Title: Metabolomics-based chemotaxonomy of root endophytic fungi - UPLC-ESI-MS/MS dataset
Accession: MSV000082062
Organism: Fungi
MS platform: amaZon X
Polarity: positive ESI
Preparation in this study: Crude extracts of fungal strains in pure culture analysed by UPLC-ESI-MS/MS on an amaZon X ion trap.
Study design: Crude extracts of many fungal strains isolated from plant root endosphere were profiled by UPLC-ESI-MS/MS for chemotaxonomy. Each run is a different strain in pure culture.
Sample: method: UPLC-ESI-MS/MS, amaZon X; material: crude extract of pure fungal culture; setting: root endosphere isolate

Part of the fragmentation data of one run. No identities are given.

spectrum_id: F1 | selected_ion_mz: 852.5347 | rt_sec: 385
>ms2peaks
[451.967, 1000]
[706.370, 798]
[707.357, 594]
[437.883, 420]
[435.949, 370]
[833.226, 354]
[423.976, 276]
[453.910, 263]
[421.981, 211]
[834.134, 200]
[449.992, 193]
[398.138, 186]
[835.194, 173]
[816.211, 164]
[815.247, 158]
[419.962, 139]
[817.239, 125]
[436.868, 113]
[708.369, 94]
[425.920, 92]
[577.484, 92]
[833.436, 85]

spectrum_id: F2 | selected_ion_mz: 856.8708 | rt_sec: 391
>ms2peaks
[453.990, 1000]
[424.000, 979]
[456.006, 397]
[451.980, 382]
[454.967, 299]
[838.212, 241]
[425.046, 241]
[839.244, 216]
[425.978, 209]
[808.143, 170]
[809.201, 156]
[837.261, 149]
[821.276, 147]
[790.216, 142]
[852.472, 131]
[772.215, 120]
[820.074, 114]
[452.948, 108]
[854.525, 107]
[791.197, 101]
[438.006, 77]
[836.305, 73]

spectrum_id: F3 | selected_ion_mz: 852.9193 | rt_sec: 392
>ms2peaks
[451.970, 1000]
[437.974, 971]
[453.990, 894]
[706.421, 716]
[707.432, 672]
[833.248, 621]
[420.005, 617]
[834.220, 458]
[424.026, 413]
[435.957, 379]
[835.202, 330]
[833.014, 265]
[454.896, 224]
[815.310, 218]
[421.958, 213]
[708.480, 208]
[420.972, 203]
[806.178, 185]
[398.193, 175]
[577.982, 147]
[822.254, 141]
[487.985, 132]

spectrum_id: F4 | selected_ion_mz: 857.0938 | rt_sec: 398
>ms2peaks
[423.936, 1000]
[453.940, 667]
[838.227, 455]
[839.238, 388]
[425.990, 382]
[837.276, 381]
[451.965, 347]
[456.003, 286]
[424.986, 250]
[809.207, 222]
[437.984, 220]
[441.962, 215]
[840.330, 198]
[808.195, 188]
[438.995, 185]
[435.915, 176]
[821.302, 168]
[436.925, 166]
[455.032, 146]
[440.017, 138]
[823.193, 119]
[650.174, 118]

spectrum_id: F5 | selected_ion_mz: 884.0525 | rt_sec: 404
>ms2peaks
[453.985, 1000]
[451.980, 886]
[453.011, 236]
[469.918, 154]
[437.957, 146]
[455.008, 119]
[435.988, 107]
[351.966, 96]
[864.299, 94]
[467.970, 92]
[865.257, 73]
[866.321, 71]
[834.206, 64]
[836.122, 58]
[835.113, 46]
[470.924, 44]
[437.000, 44]
[468.981, 41]
[837.241, 39]
[847.354, 38]
[867.345, 38]
[853.223, 36]

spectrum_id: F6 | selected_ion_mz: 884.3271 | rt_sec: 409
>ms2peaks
[453.968, 1000]
[451.977, 354]
[452.984, 105]
[438.006, 72]
[455.013, 69]
[468.069, 68]
[435.969, 66]
[470.032, 50]
[351.964, 41]
[438.963, 32]

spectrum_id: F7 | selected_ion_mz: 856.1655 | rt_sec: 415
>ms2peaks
[438.987, 1000]
[437.998, 943]
[423.980, 338]
[439.965, 297]
[453.960, 198]
[837.300, 169]
[838.257, 153]
[468.014, 152]
[691.224, 140]
[440.945, 99]
[436.997, 97]
[435.981, 96]
[854.534, 95]
[836.290, 86]
[824.262, 86]
[692.148, 76]
[825.272, 68]
[422.016, 66]
[823.291, 66]
[839.243, 61]
[468.996, 56]
[807.182, 47]

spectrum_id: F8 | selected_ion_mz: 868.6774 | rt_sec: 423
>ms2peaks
[454.000, 1000]
[435.984, 336]
[454.970, 232]
[436.971, 89]
[438.000, 64]
[452.026, 64]

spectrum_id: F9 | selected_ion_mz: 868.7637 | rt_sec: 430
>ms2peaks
[453.975, 1000]
[435.956, 462]
[437.993, 339]
[454.953, 181]
[451.992, 155]
[436.962, 103]
[850.204, 96]
[849.272, 84]
[467.981, 78]
[455.958, 75]
[851.270, 69]
[850.426, 52]
[831.232, 43]
[785.133, 39]
[852.392, 32]

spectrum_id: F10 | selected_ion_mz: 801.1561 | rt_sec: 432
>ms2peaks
[781.280, 1000]
[783.224, 556]
[782.257, 513]
[763.276, 294]
[767.249, 242]
[749.242, 193]
[764.284, 187]
[731.307, 163]
[765.222, 152]
[750.285, 131]
[768.265, 128]
[751.277, 126]
[784.318, 113]
[766.204, 77]
[386.003, 76]
[635.189, 76]
[398.003, 74]
[400.053, 65]
[383.945, 65]
[753.289, 63]
[770.260, 62]
[756.276, 59]

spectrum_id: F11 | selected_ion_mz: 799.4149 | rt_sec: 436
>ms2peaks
[781.247, 1000]
[779.239, 549]
[780.232, 464]
[763.321, 388]
[749.256, 371]
[767.262, 297]
[782.165, 283]
[765.225, 186]
[747.235, 173]
[766.262, 154]
[764.211, 148]
[748.222, 130]
[732.236, 127]
[731.363, 123]
[761.285, 123]
[762.155, 123]
[745.282, 115]
[635.184, 111]
[769.300, 98]
[721.256, 95]
[617.232, 92]
[730.286, 90]

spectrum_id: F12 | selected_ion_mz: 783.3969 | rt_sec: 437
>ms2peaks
[765.310, 1000]
[766.255, 384]
[763.222, 367]
[764.280, 362]
[751.260, 343]
[733.259, 306]
[750.256, 227]
[749.267, 192]
[734.228, 175]
[731.242, 153]
[746.191, 139]
[747.211, 133]
[752.261, 129]
[765.967, 100]
[763.480, 96]
[385.948, 93]
[705.284, 90]
[715.336, 90]
[399.950, 79]
[618.980, 78]
[748.173, 71]
[723.204, 70]

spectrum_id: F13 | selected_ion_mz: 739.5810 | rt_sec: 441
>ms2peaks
[703.314, 1000]
[721.318, 808]
[395.053, 317]
[377.104, 300]
[704.348, 257]
[720.174, 238]
[722.182, 216]
[413.073, 136]
[431.112, 134]
[281.084, 126]
[396.039, 117]
[576.168, 97]
[705.263, 96]
[575.168, 89]
[269.048, 83]
[672.169, 80]
[251.031, 79]
[576.935, 77]
[723.178, 76]
[378.111, 74]
[706.244, 70]
[411.087, 70]

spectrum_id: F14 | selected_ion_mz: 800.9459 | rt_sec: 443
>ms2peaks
[781.324, 1000]
[782.309, 615]
[783.242, 539]
[763.289, 409]
[765.293, 285]
[767.251, 215]
[764.261, 172]
[749.267, 149]
[780.323, 140]
[751.240, 129]
[766.334, 118]
[731.260, 110]
[768.240, 105]
[747.207, 97]
[635.204, 96]
[733.281, 91]
[769.280, 90]
[745.370, 79]
[368.027, 71]
[784.172, 71]
[385.948, 69]
[398.000, 68]

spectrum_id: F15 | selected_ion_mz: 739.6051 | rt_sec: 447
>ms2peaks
[703.317, 1000]
[722.235, 999]
[721.341, 986]
[720.214, 843]
[704.291, 670]
[451.947, 619]
[723.223, 600]
[706.381, 571]
[395.010, 462]
[690.183, 430]
[720.665, 403]
[707.228, 391]
[684.928, 360]
[702.858, 346]
[688.234, 317]
[477.065, 308]
[692.184, 307]
[631.150, 250]
[359.147, 248]
[481.167, 242]
[377.066, 239]
[708.317, 225]

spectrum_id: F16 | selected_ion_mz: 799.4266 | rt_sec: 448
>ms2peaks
[781.253, 1000]
[779.266, 793]
[763.272, 620]
[765.257, 578]
[780.219, 522]
[766.317, 254]
[749.280, 236]
[782.097, 215]
[751.254, 200]
[747.302, 190]
[782.328, 188]
[761.304, 187]
[767.206, 159]
[731.251, 157]
[764.239, 156]
[750.296, 156]
[745.237, 127]
[762.256, 120]
[385.976, 95]
[732.370, 95]
[416.038, 94]
[752.236, 86]

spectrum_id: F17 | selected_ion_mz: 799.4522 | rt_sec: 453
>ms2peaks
[781.245, 1000]
[779.275, 699]
[763.321, 379]
[780.322, 298]
[765.257, 298]
[782.305, 289]
[749.245, 272]
[747.258, 184]
[767.241, 172]
[766.288, 159]
[731.254, 144]
[761.253, 130]
[750.210, 129]
[762.255, 126]
[751.257, 115]
[386.014, 110]
[768.254, 96]
[713.191, 88]
[764.198, 88]
[752.265, 83]
[779.701, 81]
[730.162, 77]

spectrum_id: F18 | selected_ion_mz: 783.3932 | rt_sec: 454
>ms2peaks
[765.268, 1000]
[763.277, 692]
[766.322, 449]
[751.256, 442]
[764.265, 390]
[749.218, 371]
[750.261, 322]
[733.222, 302]
[734.256, 237]
[747.329, 221]
[731.263, 190]
[752.241, 187]
[715.259, 154]
[732.291, 143]
[745.336, 130]
[713.283, 121]
[397.996, 95]
[721.285, 77]
[730.273, 76]
[723.239, 74]
[641.150, 70]
[335.944, 70]

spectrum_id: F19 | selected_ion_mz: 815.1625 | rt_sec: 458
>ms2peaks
[795.296, 1000]
[797.272, 985]
[796.289, 575]
[779.271, 473]
[765.264, 292]
[781.278, 274]
[763.299, 256]
[798.213, 243]
[777.211, 225]
[783.304, 186]
[764.319, 175]
[780.291, 169]
[778.329, 163]
[400.018, 156]
[782.287, 134]
[747.243, 133]
[745.289, 122]
[731.283, 122]
[398.039, 119]
[766.274, 107]
[507.088, 104]
[729.301, 91]

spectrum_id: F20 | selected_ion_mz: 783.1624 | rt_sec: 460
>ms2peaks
[765.211, 1000]
[763.254, 820]
[733.255, 582]
[751.241, 492]
[764.324, 432]
[749.261, 424]
[731.237, 331]
[734.253, 279]
[766.186, 269]
[747.245, 250]
[752.288, 193]
[750.264, 188]
[745.343, 185]
[748.223, 145]
[713.340, 128]
[385.929, 122]
[715.230, 117]
[396.008, 114]
[368.008, 108]
[732.324, 102]
[470.885, 101]
[701.171, 101]

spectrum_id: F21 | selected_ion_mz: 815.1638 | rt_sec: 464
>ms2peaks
[795.263, 1000]
[797.301, 976]
[796.312, 581]
[779.309, 534]
[781.284, 341]
[765.271, 286]
[783.294, 276]
[777.281, 261]
[763.333, 243]
[798.253, 233]
[747.227, 210]
[784.310, 163]
[778.246, 161]
[782.231, 133]
[400.013, 114]
[764.308, 98]
[794.379, 94]
[735.281, 94]
[713.284, 91]
[766.217, 90]
[745.280, 85]
[397.988, 82]

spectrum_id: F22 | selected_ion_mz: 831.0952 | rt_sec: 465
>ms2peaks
[811.333, 1000]
[812.281, 683]
[813.292, 635]
[793.311, 381]
[795.259, 262]
[794.297, 261]
[797.259, 199]
[779.269, 184]
[798.338, 180]
[781.346, 171]
[761.328, 145]
[763.273, 130]
[811.827, 124]
[747.214, 105]
[799.308, 104]
[400.078, 81]
[796.350, 80]
[812.724, 78]
[777.286, 72]
[810.352, 63]
[731.268, 62]
[711.267, 62]

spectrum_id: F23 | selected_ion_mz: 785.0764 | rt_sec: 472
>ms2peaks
[765.318, 1000]
[766.294, 456]
[767.248, 417]
[751.303, 366]
[733.260, 300]
[749.259, 281]
[734.240, 267]
[747.207, 204]
[753.330, 189]
[768.283, 137]
[735.227, 136]
[752.239, 129]
[368.064, 115]
[748.309, 95]
[386.059, 84]
[619.174, 83]
[384.013, 82]
[750.306, 71]
[399.906, 70]
[754.222, 69]
[731.378, 69]
[365.990, 64]

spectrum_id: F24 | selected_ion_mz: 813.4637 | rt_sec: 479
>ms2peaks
[795.292, 1000]
[793.335, 747]
[794.296, 392]
[763.263, 371]
[779.246, 351]
[781.263, 344]
[796.249, 330]
[762.293, 267]
[777.288, 264]
[761.230, 205]
[780.316, 202]
[775.279, 184]
[400.025, 164]
[778.270, 121]
[776.306, 117]
[764.251, 116]
[743.251, 108]
[782.372, 102]
[397.952, 97]
[749.235, 94]
[729.240, 94]
[792.845, 92]

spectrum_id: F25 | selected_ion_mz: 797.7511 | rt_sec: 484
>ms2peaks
[779.258, 1000]
[765.254, 828]
[780.224, 345]
[733.228, 302]
[766.276, 296]
[761.237, 265]
[781.223, 259]
[716.207, 258]
[747.309, 257]
[764.239, 242]
[763.287, 204]
[777.253, 196]
[734.249, 161]
[767.294, 140]
[778.307, 129]
[381.973, 122]
[729.203, 119]
[748.198, 112]
[762.317, 108]
[749.267, 103]
[731.357, 100]
[272.993, 87]

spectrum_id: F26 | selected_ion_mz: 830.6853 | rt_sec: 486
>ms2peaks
[811.290, 1000]
[812.321, 491]
[813.316, 358]
[810.352, 231]
[797.287, 201]
[793.337, 195]
[795.291, 185]
[794.274, 177]
[779.262, 155]
[781.217, 115]
[780.301, 101]
[798.321, 87]
[799.379, 84]
[747.298, 74]
[761.249, 72]
[400.017, 70]
[763.286, 68]
[749.293, 60]
[665.199, 56]
[729.277, 55]
[796.345, 54]
[413.972, 51]

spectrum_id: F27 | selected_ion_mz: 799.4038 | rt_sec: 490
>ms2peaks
[781.235, 1000]
[779.291, 637]
[763.261, 517]
[765.271, 508]
[782.281, 370]
[767.249, 346]
[780.268, 320]
[749.252, 296]
[731.288, 252]
[747.260, 213]
[733.292, 212]
[766.308, 206]
[735.312, 155]
[745.303, 143]
[762.298, 140]
[729.234, 136]
[764.279, 135]
[761.256, 129]
[768.318, 129]
[399.955, 113]
[748.285, 107]
[721.318, 105]

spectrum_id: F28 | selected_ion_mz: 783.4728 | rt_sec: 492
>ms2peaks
[765.242, 1000]
[763.291, 647]
[749.274, 439]
[764.259, 344]
[751.232, 308]
[766.297, 269]
[750.273, 261]
[731.230, 258]
[747.314, 239]
[733.278, 212]
[734.283, 200]
[385.987, 149]
[715.231, 149]
[732.172, 140]
[400.031, 104]
[752.146, 102]
[398.026, 95]
[746.252, 95]
[349.997, 94]
[348.061, 92]
[767.238, 83]
[745.271, 82]

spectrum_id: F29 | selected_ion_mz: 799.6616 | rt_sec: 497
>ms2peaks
[781.256, 1000]
[782.257, 376]
[765.346, 345]
[779.310, 344]
[763.322, 334]
[749.277, 256]
[767.252, 255]
[764.276, 229]
[780.240, 225]
[731.279, 171]
[766.357, 142]
[747.262, 123]
[750.284, 116]
[751.278, 110]
[402.050, 109]
[762.342, 103]
[780.862, 98]
[733.356, 94]
[732.219, 94]
[748.276, 94]
[713.248, 91]
[768.286, 88]

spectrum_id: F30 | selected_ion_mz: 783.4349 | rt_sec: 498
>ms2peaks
[765.265, 1000]
[763.296, 580]
[749.289, 538]
[766.271, 419]
[764.264, 403]
[751.303, 370]
[733.214, 355]
[747.320, 288]
[731.238, 270]
[750.248, 244]
[715.254, 220]
[734.282, 195]
[732.290, 182]
[385.978, 162]
[752.333, 140]
[367.953, 126]
[400.027, 125]
[350.030, 114]
[365.978, 110]
[697.219, 107]
[745.199, 105]
[723.342, 101]

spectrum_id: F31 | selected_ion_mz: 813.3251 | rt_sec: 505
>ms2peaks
[793.270, 1000]
[795.297, 748]
[794.296, 515]
[777.301, 403]
[779.305, 361]
[781.288, 361]
[796.300, 300]
[763.326, 285]
[775.320, 235]
[761.350, 231]
[780.303, 207]
[762.240, 194]
[764.225, 145]
[729.223, 142]
[713.219, 118]
[399.964, 117]
[395.919, 115]
[745.171, 114]
[776.207, 110]
[397.999, 108]
[751.257, 106]
[749.309, 104]

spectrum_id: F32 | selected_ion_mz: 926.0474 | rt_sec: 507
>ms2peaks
[847.581, 1000]
[907.455, 776]
[846.513, 687]
[906.363, 656]
[894.257, 629]
[908.315, 590]
[844.460, 500]
[845.563, 489]
[415.944, 326]
[842.984, 323]
[843.801, 310]
[878.293, 310]
[858.291, 302]
[631.071, 300]
[917.147, 294]
[867.688, 294]
[273.032, 293]
[843.257, 284]
[848.641, 281]
[909.368, 280]
[691.349, 275]
[581.116, 274]

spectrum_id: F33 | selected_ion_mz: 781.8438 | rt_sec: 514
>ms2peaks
[763.273, 1000]
[764.298, 651]
[749.267, 422]
[765.236, 335]
[731.248, 308]
[732.266, 229]
[750.242, 207]
[745.200, 199]
[751.276, 198]
[733.253, 185]
[762.260, 182]
[747.225, 178]
[386.000, 150]
[715.221, 150]
[714.169, 119]
[399.978, 116]
[368.002, 109]
[599.233, 104]
[365.982, 102]
[547.096, 100]
[729.227, 97]
[617.128, 94]

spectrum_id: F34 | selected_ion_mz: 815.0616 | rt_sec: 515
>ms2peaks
[795.264, 1000]
[797.295, 831]
[796.274, 544]
[781.299, 290]
[765.260, 235]
[779.222, 232]
[777.304, 219]
[783.341, 213]
[763.262, 206]
[400.008, 203]
[782.314, 202]
[747.272, 172]
[778.308, 144]
[745.195, 136]
[751.234, 114]
[766.285, 106]
[764.227, 106]
[733.239, 95]
[397.995, 86]
[767.273, 83]
[749.161, 82]
[714.283, 74]

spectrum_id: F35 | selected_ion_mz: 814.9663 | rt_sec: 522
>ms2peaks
[795.246, 1000]
[797.247, 622]
[796.266, 594]
[763.235, 363]
[781.273, 333]
[779.277, 330]
[777.274, 287]
[783.311, 285]
[399.986, 246]
[765.293, 241]
[745.263, 163]
[731.280, 144]
[747.269, 129]
[795.724, 128]
[782.285, 124]
[778.357, 113]
[733.251, 112]
[398.050, 104]
[368.058, 102]
[784.319, 101]
[751.277, 99]
[766.366, 99]

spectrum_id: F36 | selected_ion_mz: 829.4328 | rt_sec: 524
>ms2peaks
[811.300, 1000]
[812.294, 330]
[810.264, 315]
[793.270, 282]
[809.374, 247]
[779.247, 208]
[797.262, 170]
[747.206, 158]
[796.322, 157]
[795.299, 125]
[794.280, 118]
[780.285, 114]
[810.669, 112]
[783.327, 105]
[748.217, 101]
[761.248, 97]
[765.266, 90]
[791.312, 87]
[784.328, 82]
[767.358, 82]
[743.267, 82]
[712.292, 70]

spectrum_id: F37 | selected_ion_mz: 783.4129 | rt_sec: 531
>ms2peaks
[765.311, 1000]
[763.312, 640]
[733.283, 405]
[751.251, 383]
[766.269, 323]
[764.271, 322]
[715.259, 315]
[367.993, 244]
[747.294, 243]
[752.306, 177]
[399.990, 163]
[749.385, 153]
[386.033, 151]
[746.256, 147]
[731.162, 146]
[734.245, 142]
[349.997, 125]
[750.317, 109]
[745.237, 99]
[735.230, 97]
[714.293, 82]
[719.489, 79]

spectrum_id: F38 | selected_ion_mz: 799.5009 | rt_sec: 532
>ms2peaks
[781.317, 1000]
[782.279, 685]
[765.278, 422]
[779.308, 420]
[780.323, 347]
[763.262, 311]
[767.279, 308]
[749.274, 300]
[764.287, 235]
[750.224, 187]
[399.991, 172]
[735.322, 160]
[733.285, 150]
[766.316, 144]
[368.056, 137]
[731.188, 133]
[747.294, 130]
[762.365, 124]
[768.376, 122]
[721.355, 106]
[748.247, 105]
[745.298, 104]

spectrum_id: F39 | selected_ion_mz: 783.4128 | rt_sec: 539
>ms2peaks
[765.271, 1000]
[763.262, 519]
[733.238, 377]
[747.286, 325]
[766.252, 321]
[764.357, 314]
[749.274, 237]
[400.042, 216]
[715.243, 213]
[386.004, 203]
[751.305, 192]
[731.226, 162]
[367.963, 141]
[734.257, 127]
[748.281, 125]
[366.035, 117]
[350.065, 114]
[705.259, 110]
[716.313, 108]
[752.351, 103]
[601.060, 100]
[746.272, 95]

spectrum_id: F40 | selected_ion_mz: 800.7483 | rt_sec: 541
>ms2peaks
[781.288, 1000]
[782.321, 447]
[783.287, 379]
[765.282, 369]
[763.340, 261]
[767.293, 241]
[749.262, 211]
[780.364, 133]
[768.305, 131]
[731.291, 114]
[750.316, 113]
[764.300, 101]
[735.262, 89]
[658.233, 88]
[747.307, 87]
[739.272, 77]
[745.271, 72]
[781.742, 65]
[764.935, 65]
[715.281, 64]
[635.126, 60]
[381.991, 55]

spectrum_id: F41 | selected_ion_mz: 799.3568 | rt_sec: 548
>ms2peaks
[781.277, 1000]
[779.326, 513]
[767.269, 399]
[782.226, 366]
[780.318, 361]
[765.285, 342]
[749.240, 331]
[763.329, 315]
[731.242, 223]
[768.270, 185]
[400.012, 185]
[735.246, 150]
[733.259, 144]
[780.926, 131]
[766.175, 129]
[764.261, 119]
[715.194, 106]
[397.999, 86]
[767.463, 83]
[732.319, 75]
[747.388, 74]
[753.242, 74]

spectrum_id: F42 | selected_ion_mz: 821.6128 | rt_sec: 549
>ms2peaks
[741.369, 1000]
[435.130, 575]
[803.266, 352]
[657.227, 302]
[723.318, 280]
[742.432, 267]
[659.157, 195]
[741.570, 186]
[777.342, 182]
[436.158, 125]
[722.827, 124]
[724.248, 122]
[658.210, 121]
[723.967, 114]
[289.006, 113]
[671.190, 109]
[721.927, 106]
[779.374, 104]
[711.347, 94]
[722.451, 89]
[740.251, 86]
[453.078, 86]

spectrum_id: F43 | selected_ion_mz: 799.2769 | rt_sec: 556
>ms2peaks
[781.258, 1000]
[779.308, 818]
[767.339, 629]
[763.263, 485]
[780.246, 454]
[749.266, 439]
[765.305, 427]
[735.292, 326]
[782.333, 300]
[400.017, 291]
[731.227, 214]
[747.329, 203]
[748.323, 198]
[768.266, 188]
[733.210, 185]
[349.994, 182]
[766.304, 180]
[397.968, 167]
[367.962, 158]
[717.290, 151]
[750.357, 150]
[736.311, 147]

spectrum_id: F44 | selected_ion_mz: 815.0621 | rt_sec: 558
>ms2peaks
[795.346, 1000]
[797.291, 620]
[796.230, 556]
[779.248, 499]
[765.289, 439]
[763.289, 365]
[781.273, 356]
[362.011, 243]
[782.289, 235]
[783.312, 228]
[777.282, 219]
[797.000, 196]
[778.273, 192]
[397.971, 183]
[733.282, 176]
[747.320, 166]
[764.355, 155]
[399.994, 137]
[715.241, 133]
[380.062, 132]
[329.983, 129]
[759.398, 109]

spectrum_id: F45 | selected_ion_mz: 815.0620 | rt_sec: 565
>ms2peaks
[795.330, 1000]
[797.291, 567]
[796.291, 476]
[779.311, 401]
[763.273, 357]
[781.359, 334]
[362.036, 255]
[765.318, 237]
[777.280, 228]
[733.302, 173]
[745.225, 170]
[746.339, 162]
[747.268, 149]
[782.333, 145]
[672.273, 142]
[489.063, 137]
[329.962, 130]
[764.221, 126]
[783.369, 119]
[397.978, 117]
[761.377, 117]
[382.048, 114]

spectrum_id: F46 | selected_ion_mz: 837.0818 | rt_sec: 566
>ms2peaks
[673.202, 1000]
[775.381, 522]
[671.196, 445]
[757.477, 330]
[674.209, 274]
[776.430, 239]
[672.171, 225]
[755.455, 191]
[451.106, 190]
[777.390, 144]
[547.079, 139]
[817.223, 132]
[452.159, 121]
[469.132, 111]
[819.336, 107]
[818.164, 102]
[789.296, 93]
[756.286, 91]
[589.033, 85]
[745.475, 82]
[655.295, 70]
[739.462, 69]

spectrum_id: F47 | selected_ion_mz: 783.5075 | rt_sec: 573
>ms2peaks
[765.282, 1000]
[733.227, 649]
[751.265, 461]
[766.213, 445]
[764.298, 346]
[763.306, 337]
[367.981, 308]
[385.990, 270]
[715.239, 266]
[747.288, 262]
[734.220, 245]
[748.276, 245]
[400.051, 240]
[752.271, 219]
[749.291, 185]
[350.001, 179]
[716.269, 160]
[703.364, 158]
[398.054, 153]
[384.003, 147]
[601.133, 144]
[365.955, 132]

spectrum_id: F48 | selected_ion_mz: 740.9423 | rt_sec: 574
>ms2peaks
[721.522, 1000]
[723.208, 931]
[722.465, 608]
[691.563, 473]
[709.442, 400]
[692.527, 246]
[435.055, 226]
[467.109, 218]
[703.505, 195]
[722.002, 182]
[271.075, 175]
[704.337, 173]
[723.526, 167]
[710.430, 159]
[449.105, 141]
[437.136, 131]
[453.103, 131]
[724.149, 129]
[685.488, 121]
[295.010, 119]
[401.097, 113]
[433.081, 111]

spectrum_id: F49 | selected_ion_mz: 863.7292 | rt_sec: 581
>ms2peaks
[451.150, 1000]
[469.153, 889]
[705.473, 456]
[452.159, 282]
[511.177, 267]
[803.444, 259]
[470.132, 219]
[706.460, 214]
[433.136, 195]
[439.159, 149]
[549.149, 142]
[421.179, 126]
[804.482, 109]
[687.480, 100]
[493.153, 93]
[434.204, 79]
[845.197, 76]
[284.998, 61]
[423.134, 60]
[512.137, 60]
[723.529, 57]
[411.140, 57]

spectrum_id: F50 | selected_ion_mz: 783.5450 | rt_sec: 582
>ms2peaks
[765.269, 1000]
[751.260, 518]
[733.267, 506]
[764.285, 360]
[715.238, 322]
[766.259, 291]
[723.494, 273]
[385.985, 272]
[734.298, 265]
[469.104, 235]
[752.300, 199]
[747.242, 194]
[716.285, 178]
[400.047, 175]
[367.977, 173]
[703.528, 164]
[451.199, 157]
[467.089, 148]
[763.243, 146]
[732.279, 135]
[722.235, 129]
[350.035, 123]

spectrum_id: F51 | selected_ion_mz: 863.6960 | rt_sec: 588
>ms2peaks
[451.105, 1000]
[469.120, 844]
[705.485, 424]
[845.289, 272]
[511.188, 215]
[452.131, 210]
[803.373, 185]
[433.035, 163]
[423.106, 163]
[549.117, 145]
[804.383, 121]
[470.145, 117]
[861.511, 116]
[434.114, 111]
[781.212, 106]
[805.471, 103]
[783.372, 99]
[802.480, 99]
[723.403, 92]
[706.510, 73]
[567.147, 73]
[285.036, 69]

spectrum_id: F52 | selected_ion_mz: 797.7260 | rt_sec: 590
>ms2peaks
[765.314, 1000]
[779.351, 636]
[747.295, 553]
[400.066, 529]
[326.302, 527]
[766.270, 461]
[735.318, 397]
[367.994, 383]
[733.273, 374]
[715.241, 298]
[778.297, 291]
[767.354, 286]
[397.975, 281]
[507.092, 272]
[780.308, 271]
[717.321, 271]
[748.241, 265]
[763.285, 251]
[379.992, 211]
[382.019, 187]
[716.229, 186]
[350.038, 170]

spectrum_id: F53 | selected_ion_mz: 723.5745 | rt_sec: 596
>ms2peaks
[451.097, 1000]
[705.400, 661]
[433.089, 632]
[365.084, 334]
[706.323, 308]
[421.092, 260]
[434.094, 191]
[452.149, 170]
[687.427, 128]
[403.112, 113]
[691.251, 106]
[422.104, 104]
[281.056, 103]
[415.062, 102]
[693.198, 101]
[674.159, 94]
[366.021, 90]
[504.984, 83]
[688.443, 83]
[663.228, 78]
[469.104, 77]
[263.066, 76]

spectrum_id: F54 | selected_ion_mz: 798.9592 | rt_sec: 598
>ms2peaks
[767.350, 1000]
[400.002, 875]
[779.350, 844]
[765.308, 838]
[735.263, 761]
[747.307, 638]
[781.329, 612]
[717.288, 589]
[733.263, 465]
[766.331, 446]
[780.282, 437]
[749.272, 389]
[768.359, 339]
[367.976, 325]
[748.267, 308]
[349.992, 299]
[734.323, 271]
[737.467, 252]
[716.280, 218]
[715.187, 212]
[397.966, 210]
[718.332, 200]

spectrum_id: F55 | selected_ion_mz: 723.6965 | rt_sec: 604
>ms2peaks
[705.198, 1000]
[505.018, 995]
[451.102, 988]
[706.193, 980]
[705.415, 822]
[691.185, 811]
[433.070, 791]
[472.939, 440]
[452.170, 391]
[704.376, 364]
[674.206, 343]
[414.935, 283]
[707.288, 279]
[692.246, 265]
[434.120, 261]
[675.226, 257]
[434.943, 241]
[473.954, 209]
[708.120, 198]
[469.149, 195]
[673.804, 190]
[377.108, 189]

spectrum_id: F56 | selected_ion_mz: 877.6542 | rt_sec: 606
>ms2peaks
[797.297, 1000]
[465.086, 595]
[798.462, 589]
[719.419, 358]
[435.080, 345]
[483.112, 338]
[859.445, 253]
[817.385, 247]
[860.434, 237]
[765.301, 235]
[795.260, 210]
[770.397, 189]
[719.147, 164]
[437.165, 160]
[465.968, 155]
[280.940, 150]
[777.305, 150]
[360.084, 140]
[467.253, 135]
[416.978, 134]
[637.209, 129]
[507.160, 126]

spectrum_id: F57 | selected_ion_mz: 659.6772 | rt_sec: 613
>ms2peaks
[642.347, 1000]
[643.318, 387]
[303.145, 351]
[641.300, 334]
[231.981, 331]
[359.085, 190]
[428.192, 177]
[377.006, 172]
[304.236, 167]
[282.983, 163]
[513.217, 162]
[624.259, 126]
[300.992, 110]
[495.152, 106]
[514.276, 96]
[427.905, 91]
[214.030, 88]
[360.007, 85]
[377.177, 83]
[400.156, 82]
[233.001, 75]
[530.083, 73]

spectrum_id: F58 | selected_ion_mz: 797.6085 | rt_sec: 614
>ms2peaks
[765.265, 1000]
[400.005, 840]
[779.318, 614]
[747.263, 605]
[715.313, 347]
[733.218, 328]
[766.238, 316]
[795.453, 285]
[748.281, 253]
[737.336, 243]
[367.967, 206]
[734.318, 198]
[398.010, 189]
[350.005, 163]
[716.211, 163]
[764.339, 158]
[381.991, 156]
[366.025, 152]
[780.265, 148]
[348.011, 145]
[777.299, 145]
[778.281, 142]

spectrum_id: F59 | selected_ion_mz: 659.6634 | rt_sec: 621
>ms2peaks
[642.268, 1000]
[640.252, 414]
[643.410, 295]
[451.014, 289]
[405.074, 265]
[515.147, 255]
[417.322, 248]
[328.085, 244]
[215.041, 217]
[640.927, 207]
[415.147, 205]
[282.991, 191]
[431.147, 187]
[496.147, 181]
[639.814, 175]
[435.116, 170]
[223.022, 169]
[322.084, 168]
[301.116, 162]
[459.087, 159]
[468.998, 153]
[584.772, 148]

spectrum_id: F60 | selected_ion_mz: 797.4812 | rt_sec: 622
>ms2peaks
[399.986, 1000]
[765.297, 711]
[779.287, 627]
[507.177, 580]
[766.252, 499]
[795.525, 498]
[715.214, 457]
[747.225, 415]
[780.283, 369]
[778.275, 354]
[508.195, 323]
[764.307, 318]
[777.284, 291]
[734.290, 241]
[733.306, 233]
[551.136, 203]
[349.914, 201]
[525.204, 196]
[737.304, 196]
[368.027, 194]
[763.305, 194]
[365.915, 188]

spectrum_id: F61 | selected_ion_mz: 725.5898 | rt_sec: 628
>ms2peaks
[695.354, 1000]
[435.104, 883]
[453.120, 516]
[423.129, 414]
[696.333, 275]
[436.098, 232]
[405.148, 197]
[424.084, 143]
[694.597, 133]
[707.340, 119]
[677.330, 118]
[454.126, 85]
[677.082, 83]
[706.592, 62]
[678.214, 56]
[406.160, 55]
[706.961, 52]
[707.582, 52]
[417.070, 44]
[706.359, 37]
[365.063, 34]
[689.579, 34]

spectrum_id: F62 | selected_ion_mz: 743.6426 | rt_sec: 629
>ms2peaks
[695.414, 1000]
[435.160, 592]
[725.448, 549]
[696.302, 391]
[453.131, 358]
[726.435, 174]
[436.113, 170]
[707.382, 166]
[423.115, 102]
[454.147, 89]
[706.889, 62]
[708.453, 61]
[424.136, 61]
[405.114, 55]
[724.275, 51]
[689.514, 50]
[417.145, 50]
[406.093, 40]
[708.148, 38]

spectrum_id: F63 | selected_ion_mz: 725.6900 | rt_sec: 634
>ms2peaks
[695.380, 1000]
[435.132, 755]
[453.121, 344]
[423.125, 300]
[436.129, 226]
[696.279, 167]
[707.308, 120]
[405.100, 120]
[454.088, 90]
[677.113, 86]
[406.138, 85]
[424.136, 81]
[696.013, 77]
[707.011, 72]
[677.432, 68]
[708.451, 61]
[417.087, 57]
[694.644, 53]
[678.384, 48]
[694.307, 45]
[706.262, 41]
[696.386, 41]
